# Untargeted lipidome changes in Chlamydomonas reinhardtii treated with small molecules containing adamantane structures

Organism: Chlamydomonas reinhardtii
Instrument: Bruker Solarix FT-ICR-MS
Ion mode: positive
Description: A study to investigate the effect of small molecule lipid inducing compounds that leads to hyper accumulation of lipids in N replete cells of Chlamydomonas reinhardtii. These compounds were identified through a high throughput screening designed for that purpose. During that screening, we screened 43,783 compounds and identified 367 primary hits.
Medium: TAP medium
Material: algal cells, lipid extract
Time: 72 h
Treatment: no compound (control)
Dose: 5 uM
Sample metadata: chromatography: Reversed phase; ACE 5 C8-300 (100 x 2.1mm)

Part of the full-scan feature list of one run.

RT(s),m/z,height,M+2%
2614,1932.312,5.0e6,-
2614,1924.006,2.9e6,-
2614,645.691,1.8e6,-
2617,646.130,2.4e6,-
2622,646.142,2.2e6,-
2624,1923.981,2.9e6,-
2625,1928.092,4.3e6,-
2626,1936.449,5.6e6,-
2633,1944.854,2.9e6,-
2635,1940.642,4.5e6,-
2635,1932.274,5.1e6,-
2640,1944.809,2.8e6,-
2643,1928.085,4.3e6,-
2643,646.402,2.2e6,-
2643,645.467,2.1e6,-
2644,1940.610,4.4e6,-
2645,646.389,2.0e6,-
2646,1944.824,2.9e6,-
2648,645.864,2.8e6,-
2653,645.843,2.2e6,-
2655,764.448,1.8e6,-
2656,646.337,2.2e6,-
2657,1940.608,4.5e6,-
2661,645.939,2.4e6,-
2661,645.475,1.8e6,-
2663,1932.246,5.1e6,-
2664,646.415,2.0e6,-
2665,646.358,2.0e6,-
2669,1923.953,3.0e6,-
2680,645.638,2.6e6,-
2684,645.733,1.7e6,-
2688,663.416,1.8e6,-
2689,1928.089,4.3e6,-
2690,645.845,2.6e6,-
2690,645.380,1.8e6,-
2691,1944.811,2.9e6,-
2694,1936.419,5.5e6,-
2694,1940.603,4.7e6,-
2699,1944.839,2.8e6,-
2705,1940.611,4.6e6,-
